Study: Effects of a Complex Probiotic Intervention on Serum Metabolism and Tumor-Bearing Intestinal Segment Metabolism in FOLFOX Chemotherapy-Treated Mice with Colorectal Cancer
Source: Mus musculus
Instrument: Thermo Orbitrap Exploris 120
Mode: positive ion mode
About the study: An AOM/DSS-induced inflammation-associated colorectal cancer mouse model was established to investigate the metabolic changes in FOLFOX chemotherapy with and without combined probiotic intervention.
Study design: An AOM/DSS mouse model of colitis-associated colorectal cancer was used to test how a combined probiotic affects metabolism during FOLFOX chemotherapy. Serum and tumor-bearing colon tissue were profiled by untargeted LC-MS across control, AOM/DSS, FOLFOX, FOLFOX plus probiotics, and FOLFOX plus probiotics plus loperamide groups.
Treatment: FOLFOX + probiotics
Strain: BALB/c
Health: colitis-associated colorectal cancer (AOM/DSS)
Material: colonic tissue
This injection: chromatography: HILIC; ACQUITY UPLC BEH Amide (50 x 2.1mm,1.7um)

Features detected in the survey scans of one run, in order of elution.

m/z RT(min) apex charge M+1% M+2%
276.831 3.04 7.5e5 - - -
372.752 3.04 7.5e5 - - -
676.653 3.04 7.2e5 1 26 56
576.699 3.04 7.1e5 - - -
514.699 3.04 5.2e5 - - -
416.742 3.04 5.0e5 - - -
478.742 3.04 4.9e5 - - -
474.764 3.04 4.6e5 - - -
578.698 3.04 4.1e5 - - -
378.786 3.04 3.9e5 - - -
452.699 3.04 3.7e5 - - -
318.783 3.04 3.4e5 - - -
776.610 3.04 3.3e5 1 44 82
516.697 3.04 2.9e5 - - -
538.743 3.04 2.7e5 - - -
838.613 3.04 2.5e5 - - -
138.919 3.04 2.4e5 - - -
674.674 3.04 2.3e5 1 34 -
876.570 3.04 2.3e5 1 57 80
438.788 3.04 2.1e5 - - -
840.611 3.04 1.9e5 - - -
614.652 3.04 1.9e5 1 36 70
577.695 3.04 1.9e5 - - -
642.696 3.04 1.8e5 - - -
454.697 3.04 1.8e5 - - -
736.676 3.04 1.6e5 - - -
79.990 3.04 1.5e5 - - -
277.105 3.04 1.4e5 - - -
512.719 3.04 1.3e5 - - -
612.675 3.04 1.3e5 - - -
252.918 3.04 1.3e5 - - -
479.737 3.04 1.3e5 - - -
660.680 3.04 1.3e5 - - -
374.750 3.04 1.3e5 - - -
680.651 3.04 1.2e5 - - -
780.607 3.04 1.1e5 - - -
580.695 3.04 1.0e5 - - -
312.902 3.04 1.0e5 - - -
716.608 3.04 1.0e5 - - -
418.740 3.04 1.0e5 - - -
480.739 3.04 1.0e5 - - -
321.131 3.04 1.0e5 - - -
814.571 3.04 9.5e4 - - -
624.724 3.04 9.1e4 - - -
498.725 3.04 9.1e4 - - -
842.608 3.04 8.9e4 - - -
152.022 3.04 8.7e4 - - -
390.717 3.04 8.5e4 - - -
114.893 3.04 8.2e4 - - -
236.838 3.04 7.8e4 - - -
306.774 3.04 7.4e4 - - -
169.037 3.04 7.3e4 - - -
554.652 3.04 7.2e4 - - -
574.880 3.04 7.0e4 - - -
978.521 3.04 6.9e4 - - -
144.113 3.04 6.9e4 - - -
503.334 3.04 6.7e4 - - -
154.134 3.04 6.4e4 - - -
86.909 3.05 6.9e5 - - -
415.738 3.05 4.5e5 - - -
174.112 3.05 2.3e5 - - -
87.066 3.05 2.1e5 - - -
398.769 3.05 1.6e5 - - -
222.823 3.05 1.5e5 - - -
373.132 3.05 1.4e5 - - -
560.725 3.05 1.3e5 - - -
431.770 3.05 1.1e5 - - -
182.888 3.05 8.2e4 - - -
112.112 3.05 7.1e4 - - -
174.123 3.06 7.1e5 - - -
255.145 3.06 2.4e5 - - -
377.783 3.06 2.2e5 - - -
335.791 3.06 1.9e5 - - -
322.187 3.06 1.1e5 - - -
246.156 3.06 7.7e4 - - -
270.156 3.08 1.0e5 - - -
145.097 3.08 9.5e4 - - -
160.181 3.08 9.1e4 - - -
277.826 3.09 3.3e5 - - -
227.139 3.09 1.6e5 - - -
180.101 3.09 7.8e4 - - -
161.092 3.10 5.2e5 - - -
333.793 3.10 4.9e5 - - -
232.000 3.10 1.7e5 - - -
188.128 3.10 1.7e5 - - -
263.135 3.10 8.2e4 - - -
150.112 3.10 6.8e4 - - -
300.811 3.11 2.8e5 - - -
191.102 3.11 2.5e5 - - -
194.044 3.11 1.2e5 - - -
141.138 3.11 1.2e5 - - -
140.093 3.11 8.5e4 - - -
661.676 3.11 7.9e4 - - -
131.094 3.11 7.3e4 - - -
623.721 3.11 7.1e4 - - -
298.813 3.12 9.4e5 - - -
75.055 3.12 6.3e5 - - -
156.149 3.12 5.7e5 - - -
274.151 3.12 5.1e5 - - -
189.179 3.12 4.2e5 - - -
145.108 3.12 3.4e5 - - -
354.780 3.12 3.0e5 - - -
167.081 3.12 9.6e4 - - -
460.769 3.12 9.6e4 - - -
434.744 3.12 8.8e4 - - -
173.092 3.12 8.0e4 - - -
461.765 3.12 7.3e4 - - -
415.796 3.12 7.1e4 - - -
517.816 3.12 6.4e4 - - -
216.867 3.13 3.8e5 - - -
399.765 3.13 1.9e5 - - -
380.816 3.13 8.0e4 - - -
263.175 3.13 7.5e4 - - -
360.813 3.13 6.9e4 - - -
160.200 3.15 4.7e5 - - -
123.088 3.15 4.4e5 - - -
317.819 3.15 2.0e5 - - -
120.011 3.15 1.4e5 - - -
296.832 3.15 1.4e5 - - -
185.998 3.15 1.1e5 - - -
88.021 3.15 1.0e5 - - -
149.042 3.15 8.8e4 - - -
378.778 3.15 8.3e4 - - -
401.762 3.15 6.7e4 - - -
83.120 3.16 4.9e5 - - -
338.806 3.16 8.4e4 - - -
131.118 3.17 4.3e5 - - -
259.140 3.17 3.9e5 - - -
146.081 3.17 3.3e5 - - -
130.086 3.17 2.8e5 - - -
177.087 3.17 2.3e5 - - -
240.866 3.17 1.9e5 - - -
362.803 3.17 7.7e4 - - -
359.829 3.17 7.0e4 - - -
146.027 3.17 6.9e4 - - -
395.880 3.17 6.7e4 - - -
353.870 3.17 6.5e4 - - -
139.914 3.18 9.4e5 - - -
162.899 3.18 4.4e5 - - -
282.839 3.18 2.5e5 - - -
127.050 3.18 1.6e5 - - -
212.851 3.18 1.3e5 - - -
186.112 3.18 1.1e5 - - -
261.852 3.18 1.1e5 - - -
383.791 3.18 8.8e4 - - -
277.884 3.18 7.3e4 - - -
158.158 3.18 6.8e4 - - -
160.097 3.19 5.7e5 - - -
117.102 3.19 2.7e5 - - -
196.096 3.19 2.1e5 - - -
302.218 3.19 1.7e5 - - -
100.075 3.19 1.5e5 - - -
458.932 3.19 1.3e5 - - -
332.031 3.19 1.1e5 - - -
117.066 3.19 1.1e5 - - -
114.091 3.19 1.0e5 - - -
280.858 3.19 8.0e4 - - -
157.060 3.19 7.6e4 - - -
461.907 3.19 6.4e4 - - -
245.106 3.21 3.6e5 - - -
198.123 3.21 2.0e5 - - -
194.117 3.21 1.5e5 - - -
157.097 3.21 1.3e5 - - -
276.064 3.21 1.3e5 - - -
226.154 3.21 1.3e5 - - -
195.076 3.21 1.1e5 - - -
184.090 3.21 6.8e4 - - -
143.081 3.22 8.1e5 - - -
207.097 3.22 3.7e5 - - -
179.907 3.22 2.0e5 - - -
294.181 3.22 1.8e5 - - -
172.071 3.22 1.6e5 - - -
245.160 3.22 1.5e5 - - -
297.903 3.22 9.7e4 - - -
120.065 3.22 8.9e4 - - -
301.845 3.22 8.7e4 - - -
360.955 3.23 3.4e5 1 18 27
140.118 3.23 2.8e5 - - -
160.108 3.23 1.8e5 - - -
199.119 3.23 1.4e5 - - -
168.065 3.23 9.4e4 - - -
245.149 3.23 8.4e4 - - -
277.049 3.23 7.8e4 - - -
169.097 3.23 7.8e4 - - -
259.038 3.23 7.0e4 - - -
244.190 3.23 6.5e4 - - -
112.087 3.24 1.1e6 1 6 -
152.070 3.24 3.8e5 - - -
109.076 3.24 3.4e5 - - -
129.113 3.24 3.2e5 - - -
230.186 3.24 2.4e5 - - -
106.086 3.24 2.4e5 - - -
234.133 3.24 1.7e5 - - -
148.060 3.24 1.5e5 - - -
120.081 3.24 1.4e5 - - -
207.014 3.24 1.3e5 - - -
216.123 3.24 1.2e5 - - -
226.180 3.24 1.1e5 - - -
158.173 3.24 1.1e5 - - -
188.104 3.24 9.5e4 - - -
